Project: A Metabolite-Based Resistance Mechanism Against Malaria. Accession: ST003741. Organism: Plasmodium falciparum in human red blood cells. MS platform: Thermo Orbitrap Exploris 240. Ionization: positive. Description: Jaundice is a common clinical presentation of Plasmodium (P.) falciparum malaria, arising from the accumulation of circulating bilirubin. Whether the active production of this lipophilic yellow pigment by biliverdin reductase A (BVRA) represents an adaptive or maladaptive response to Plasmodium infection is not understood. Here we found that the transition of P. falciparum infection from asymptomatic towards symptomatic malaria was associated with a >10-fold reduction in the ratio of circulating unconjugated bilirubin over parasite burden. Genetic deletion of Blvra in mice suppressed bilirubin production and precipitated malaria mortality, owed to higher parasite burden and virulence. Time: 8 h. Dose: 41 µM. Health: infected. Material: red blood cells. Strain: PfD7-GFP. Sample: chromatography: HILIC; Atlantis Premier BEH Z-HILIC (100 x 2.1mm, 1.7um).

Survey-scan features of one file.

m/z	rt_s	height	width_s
893.2933	1014	3.6e5	5
721.4784	1014	1.9e5	11
170.1172	1014	1.7e5	40
843.2198	1014	1.5e5	10
756.3989	1014	1.5e5	11
758.7512	1014	1.3e5	8
800.8396	1014	1.2e5	4
802.5753	1014	1.2e5	9
849.3862	1014	1.1e5	6
838.2761	1014	1.9e5	7
850.3351	1014	1.7e5	11
797.8948	1014	1.7e5	30
798.9469	1014	1.6e5	17
843.0556	1014	1.4e5	14
756.6509	1014	1.1e5	17
847.2188	1014	1.1e5	18
759.2012	1015	2.7e5	14
840.1655	1015	2.3e5	15
845.7162	1015	1.3e5	15
151.0962	1015	1.2e5	247
90.0911	1015	1.2e5	85
795.3134	1015	1.1e5	13
723.5733	1015	9.2e4	7
796.6842	1015	8.3e4	12
796.7902	1016	4.5e5	18
892.7024	1016	2.0e5	12
779.8822	1016	1.9e5	34
896.5823	1016	1.5e5	6
846.9409	1016	1.4e5	35
796.0529	1016	1.4e5	10
802.3656	1016	1.4e5	12
893.8205	1016	1.3e5	6
896.2904	1016	1.3e5	9
838.1640	1016	1.2e5	14
845.4407	1016	1.0e5	12
898.4085	1016	1.0e5	10
794.1028	1016	9.8e4	11
614.1618	1016	6.9e4	21
843.4438	1017	4.3e5	39
723.3355	1017	2.2e5	7
842.9988	1017	1.9e5	20
838.7761	1017	1.8e5	39
885.4632	1017	1.6e5	10
839.5530	1017	1.5e5	17
850.4464	1017	1.4e5	16
799.8408	1017	1.3e5	22
896.4078	1017	1.2e5	17
794.8929	1017	1.0e5	7
839.9980	1017	8.0e4	9
844.2192	1018	2.6e5	8
850.2818	1018	1.7e5	11
798.8943	1018	1.6e5	16
838.2183	1018	1.5e5	13
762.2481	1018	1.2e5	6
795.6318	1018	1.0e5	13
892.6455	1018	1.0e5	14
757.0512	1019	3.4e5	12
714.6418	1019	2.3e5	18
797.5803	1019	1.7e5	24
842.0552	1019	1.6e5	37
797.6323	1019	1.6e5	12
723.0968	1019	1.5e5	9
885.5743	1019	1.3e5	8
894.5830	1019	1.3e5	29
891.5858	1019	1.3e5	7
846.1637	1019	1.2e5	21
762.1476	1019	1.2e5	7
890.2908	1019	1.0e5	12
93.4698	1019	7.5e4	15
841.7786	1020	3.9e5	24
799.5804	1020	3.4e5	14
721.2401	1020	3.3e5	8
846.6072	1020	1.7e5	31
799.9449	1020	1.6e5	22
144.9566	1020	1.5e5	43
890.2328	1020	1.3e5	6
188.1277	1020	1.3e5	38
794.5255	1020	1.1e5	10
795.6841	1020	1.0e5	8
794.0515	1020	9.7e4	6
888.5854	1020	8.3e4	7
799.8910	1021	2.2e5	18
889.7039	1021	1.9e5	33
891.3511	1021	1.8e5	16
797.8425	1021	1.6e5	9
838.0524	1021	1.3e5	12
845.1663	1021	1.3e5	6
758.3007	1021	1.2e5	6
714.9764	1021	1.2e5	6
802.7877	1021	1.2e5	8
795.9982	1021	1.1e5	6
893.6456	1021	8.5e4	10
794.4190	1021	8.4e4	11
806.5274	1021	6.8e4	8
849.4933	1021	5.9e4	6
796.2103	1022	3.1e5	4
758.4503	1022	2.4e5	8
885.6323	1022	1.8e5	15
893.9361	1022	1.5e5	29
892.4699	1022	1.4e5	13
